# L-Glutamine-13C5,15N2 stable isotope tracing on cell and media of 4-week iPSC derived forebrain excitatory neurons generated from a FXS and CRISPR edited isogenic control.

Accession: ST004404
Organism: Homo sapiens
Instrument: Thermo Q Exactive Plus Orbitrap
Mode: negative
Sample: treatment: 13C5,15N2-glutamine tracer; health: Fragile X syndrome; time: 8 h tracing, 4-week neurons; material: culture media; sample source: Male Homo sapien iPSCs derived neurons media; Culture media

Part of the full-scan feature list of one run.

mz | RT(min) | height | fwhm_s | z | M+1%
107.035 | 9.40 | 6.5e6 | 6 | - | -
292.924 | 9.40 | 5.0e6 | 15 | - | -
131.035 | 9.40 | 2.2e6 | 7 | 1 | 6
90.008 | 9.40 | 1.4e6 | 7 | - | -
118.040 | 9.40 | 1.3e6 | 7 | - | -
93.008 | 9.40 | 1.0e6 | 6 | - | -
83.024 | 9.42 | 3.4e6 | 13 | - | -
91.029 | 9.42 | 2.3e6 | 9 | - | -
137.027 | 9.44 | 3.6e6 | 6 | - | -
96.972 | 9.44 | 1.2e6 | 9 | - | -
414.846 | 9.47 | 5.3e6 | 17 | 1 | 5
512.823 | 9.47 | 1.6e6 | 19 | - | -
334.880 | 9.47 | 1.6e6 | 24 | 1 | 6
259.023 | 9.47 | 1.5e6 | 14 | 1 | 6
96.968 | 9.49 | 1.3e8 | 6 | - | -
210.007 | 9.49 | 1.6e7 | 11 | 1 | 6
211.004 | 9.49 | 3.1e6 | 13 | 1 | 4
89.023 | 9.49 | 2.1e6 | 7 | - | -
78.958 | 9.52 | 4.9e7 | 7 | - | -
133.013 | 9.52 | 2.5e7 | 13 | - | -
115.002 | 9.52 | 2.9e6 | 13 | - | -
179.055 | 9.54 | 7.3e6 | 13 | 1 | 7
134.017 | 9.54 | 5.1e6 | 11 | - | -
135.020 | 9.54 | 4.8e6 | 11 | - | -
136.023 | 9.54 | 2.0e6 | 11 | - | -
114.055 | 9.56 | 1.4e6 | 281 | - | -
106.040 | 9.59 | 1.6e7 | 9 | - | -
107.035 | 9.59 | 7.4e6 | 10 | - | -
136.051 | 9.59 | 1.8e6 | 6 | - | -
96.968 | 9.61 | 6.1e7 | 6 | - | -
78.958 | 9.64 | 2.3e7 | 7 | - | -
96.968 | 9.73 | 3.8e7 | 13 | - | -
135.029 | 9.80 | 4.9e6 | 16 | 1 | 5
505.989 | 9.83 | 7.0e6 | 14 | 1 | 15
106.040 | 9.85 | 1.5e7 | 17 | - | -
565.049 | 9.86 | 4.4e6 | 12 | 1 | 55
134.046 | 10.00 | 1.5e6 | 27 | - | -
259.023 | 10.09 | 1.4e6 | 13 | - | -
107.035 | 10.12 | 1.7e7 | 43 | 1 | 4
145.051 | 10.12 | 7.7e6 | 36 | - | -
121.040 | 10.12 | 2.2e6 | 55 | - | -
132.056 | 10.14 | 7.9e6 | 43 | 1 | 8
131.035 | 10.14 | 6.1e6 | 34 | 1 | 6
120.056 | 10.14 | 3.8e6 | 43 | - | -
130.040 | 10.14 | 3.7e6 | 34 | 1 | 8
157.051 | 10.14 | 3.7e6 | 36 | 1 | 9
118.040 | 10.14 | 3.6e6 | 43 | 1 | 8
163.062 | 10.14 | 3.5e6 | 36 | - | -
121.051 | 10.14 | 3.5e6 | 34 | 1 | 5
133.051 | 10.14 | 3.4e6 | 36 | 1 | 7
171.067 | 10.14 | 3.4e6 | 34 | 1 | 10
105.045 | 10.14 | 3.3e6 | 43 | 1 | 8
186.078 | 10.14 | 2.4e6 | 36 | - | -
128.034 | 10.14 | 2.1e6 | 106 | 1 | 8
189.078 | 10.14 | 2.1e6 | 36 | - | -
144.056 | 10.14 | 1.6e6 | 36 | - | -
160.051 | 10.14 | 1.6e6 | 36 | - | -
172.062 | 10.14 | 1.6e6 | 36 | - | -
177.077 | 10.14 | 1.6e6 | 36 | - | -
119.024 | 10.14 | 1.6e6 | 36 | - | -
116.024 | 10.14 | 1.5e6 | 36 | - | -
198.078 | 10.14 | 1.3e6 | 55 | - | -
146.071 | 10.14 | 1.3e6 | 42 | - | -
216.089 | 10.14 | 1.1e6 | 36 | - | -
184.062 | 10.14 | 1.1e6 | 34 | - | -
117.020 | 10.14 | 1.0e6 | 6 | - | -
210.078 | 10.14 | 1.0e6 | 34 | - | -
303.084 | 10.16 | 3.9e7 | 13 | 1 | 12
285.073 | 10.16 | 1.3e7 | 12 | 1 | 13
401.061 | 10.16 | 6.6e6 | 15 | - | -
184.985 | 10.16 | 1.3e6 | 21 | - | -
489.077 | 10.19 | 1.2e6 | 11 | 1 | 18
76.987 | 10.21 | 1.3e6 | 4 | - | -
96.008 | 10.21 | 1.0e6 | 29 | - | -
134.046 | 10.28 | 1.1e6 | 39 | - | -
168.980 | 10.35 | 4.0e7 | 16 | 1 | 3
150.970 | 10.35 | 1.0e6 | 17 | - | -
106.040 | 10.40 | 3.1e7 | 7 | - | -
109.039 | 10.40 | 9.9e6 | 43 | 1 | 6
83.024 | 10.40 | 7.6e6 | 42 | - | -
91.029 | 10.40 | 5.8e6 | 43 | 1 | 5
122.035 | 10.40 | 4.8e6 | 32 | 1 | 6
148.051 | 10.40 | 4.8e6 | 36 | 1 | 9
134.035 | 10.40 | 4.0e6 | 36 | - | -
136.051 | 10.40 | 3.9e6 | 36 | 1 | 6
92.024 | 10.40 | 3.5e6 | 42 | - | -
82.028 | 10.40 | 2.9e6 | 43 | - | -
90.008 | 10.40 | 2.9e6 | 34 | - | -
159.067 | 10.40 | 2.8e6 | 36 | - | -
175.062 | 10.40 | 2.6e6 | 36 | 1 | 9
93.008 | 10.40 | 2.5e6 | 27 | - | -
150.066 | 10.40 | 2.4e6 | 43 | 1 | 8
107.024 | 10.40 | 2.4e6 | 42 | - | -
108.019 | 10.40 | 2.3e6 | 29 | - | -
124.050 | 10.40 | 2.3e6 | 43 | - | -
123.055 | 10.40 | 2.2e6 | 43 | 1 | 6
147.067 | 10.40 | 2.0e6 | 36 | - | -
162.066 | 10.40 | 1.9e6 | 43 | 1 | 9
95.024 | 10.40 | 1.9e6 | 29 | - | -
81.044 | 10.40 | 1.9e6 | 58 | - | -
110.035 | 10.40 | 1.8e6 | 42 | - | -
82.040 | 10.40 | 1.7e6 | 42 | - | -
149.046 | 10.40 | 1.7e6 | 36 | - | -
98.023 | 10.40 | 1.7e6 | 58 | - | -
146.035 | 10.40 | 1.6e6 | 30 | - | -
173.046 | 10.40 | 1.4e6 | 36 | - | -
125.035 | 10.40 | 1.4e6 | 43 | - | -
137.035 | 10.40 | 1.3e6 | 42 | - | -
99.019 | 10.40 | 1.3e6 | 36 | - | -
161.046 | 10.40 | 1.3e6 | 36 | - | -
111.019 | 10.40 | 1.3e6 | 29 | - | -
133.040 | 10.40 | 1.2e6 | 36 | - | -
138.066 | 10.40 | 1.2e6 | 29 | - | -
97.039 | 10.40 | 1.2e6 | 42 | - | -
173.082 | 10.40 | 1.1e6 | 36 | - | -
86.023 | 10.40 | 1.1e6 | 43 | - | -
201.078 | 10.40 | 1.1e6 | 36 | - | -
111.055 | 10.40 | 1.0e6 | 43 | - | -
190.073 | 10.40 | 1.0e6 | 43 | - | -
214.073 | 10.40 | 1.0e6 | 36 | - | -
94.979 | 10.43 | 3.1e6 | 57 | - | -
187.062 | 10.43 | 1.6e6 | 36 | 1 | 8
202.073 | 10.43 | 1.5e6 | 55 | - | -
164.046 | 10.43 | 1.2e6 | 30 | - | -
106.040 | 10.55 | 1.8e7 | 4 | - | -
166.974 | 10.57 | 1.1e6 | 10 | - | -
122.035 | 10.59 | 4.7e6 | 12 | - | -
121.051 | 10.59 | 3.0e6 | 20 | 1 | 4
305.069 | 10.69 | 1.5e6 | 11 | 2 | 38
614.156 | 10.69 | 1.2e6 | 13 | 1 | 64
616.162 | 10.71 | 1.9e6 | 12 | - | -
611.146 | 10.72 | 5.3e6 | 12 | 1 | 61
617.161 | 10.72 | 1.4e6 | 12 | 1 | 40
96.959 | 10.79 | 3.5e6 | 14 | - | -
106.040 | 10.81 | 2.3e7 | 7 | - | -
191.019 | 10.93 | 1.8e7 | 25 | - | -
193.026 | 10.93 | 3.5e6 | 23 | - | -
194.029 | 10.93 | 2.3e6 | 25 | - | -
196.036 | 10.93 | 2.3e6 | 38 | - | -
111.008 | 10.93 | 1.9e6 | 25 | - | -
173.008 | 10.93 | 1.3e6 | 14 | - | -
192.022 | 10.95 | 4.9e6 | 23 | - | -
195.033 | 10.95 | 4.1e6 | 22 | - | -
106.040 | 11.03 | 1.6e7 | 10 | - | -
338.989 | 11.05 | 2.7e6 | 21 | 1 | 7
106.040 | 11.12 | 2.6e7 | 7 | - | -
136.051 | 11.22 | 3.2e6 | 14 | - | -
106.040 | 11.29 | 2.1e7 | 6 | - | -
106.040 | 11.68 | 1.9e7 | 6 | - | -
136.051 | 11.68 | 2.5e6 | 20 | - | -
91.029 | 11.70 | 3.6e6 | 20 | - | -
136.051 | 11.80 | 2.1e6 | 4 | - | -
136.051 | 11.87 | 1.4e6 | 6 | - | -
94.979 | 12.04 | 3.8e6 | 98 | - | -
106.040 | 12.06 | 1.4e7 | 7 | - | -
106.040 | 12.18 | 2.0e7 | 9 | - | -
83.024 | 12.18 | 4.7e6 | 9 | 1 | 3
136.051 | 12.18 | 2.3e6 | 13 | - | -
93.008 | 12.18 | 1.6e6 | 12 | - | -
94.979 | 12.21 | 4.1e6 | 12 | - | -
106.040 | 12.35 | 6.1e6 | 7 | - | -
83.024 | 12.37 | 1.8e6 | 9 | - | -
320.063 | 12.45 | 3.9e7 | 13 | 1 | 13
302.052 | 12.45 | 1.8e7 | 13 | - | -
240.051 | 12.45 | 4.4e6 | 13 | 1 | 10
110.024 | 12.45 | 1.9e6 | 14 | - | -
342.044 | 12.45 | 1.1e6 | 15 | - | -
303.056 | 12.47 | 2.1e6 | 13 | 1 | 17
107.035 | 12.54 | 6.4e6 | 7 | 1 | 5
109.039 | 12.54 | 4.5e6 | 7 | 1 | 4
83.024 | 12.54 | 3.8e6 | 7 | 1 | 2
132.056 | 12.54 | 3.1e6 | 7 | 1 | 9
145.051 | 12.54 | 2.8e6 | 7 | 1 | 9
91.029 | 12.54 | 2.6e6 | 7 | 1 | 4
131.035 | 12.54 | 2.1e6 | 6 | 1 | 5
122.035 | 12.54 | 2.0e6 | 7 | - | -
148.051 | 12.54 | 1.7e6 | 7 | 1 | 12
134.035 | 12.54 | 1.6e6 | 7 | 1 | 7
82.028 | 12.54 | 1.6e6 | 13 | - | -
92.024 | 12.54 | 1.5e6 | 7 | - | -
136.051 | 12.54 | 1.5e6 | 7 | 1 | 7
118.040 | 12.54 | 1.4e6 | 6 | - | -
121.051 | 12.54 | 1.4e6 | 7 | - | -
120.056 | 12.54 | 1.3e6 | 7 | - | -
163.062 | 12.54 | 1.3e6 | 7 | - | -
130.040 | 12.54 | 1.3e6 | 6 | - | -
133.051 | 12.54 | 1.2e6 | 7 | - | -
105.045 | 12.54 | 1.2e6 | 7 | - | -
157.051 | 12.54 | 1.2e6 | 7 | - | -
107.024 | 12.54 | 1.1e6 | 7 | - | -
90.008 | 12.54 | 1.1e6 | 6 | - | -
171.067 | 12.54 | 1.0e6 | 7 | - | -
93.008 | 12.54 | 1.0e6 | 7 | - | -
145.097 | 12.69 | 1.5e6 | 28 | 1 | 7
83.024 | 12.93 | 1.0e6 | 15 | - | -
94.979 | 13.00 | 4.4e6 | 12 | - | -
173.104 | 13.00 | 3.7e6 | 22 | 1 | 7
172.957 | 13.03 | 1.7e6 | 194 | - | -
91.029 | 13.17 | 1.2e6 | 6 | - | -
106.040 | 13.36 | 1.8e7 | 12 | - | -
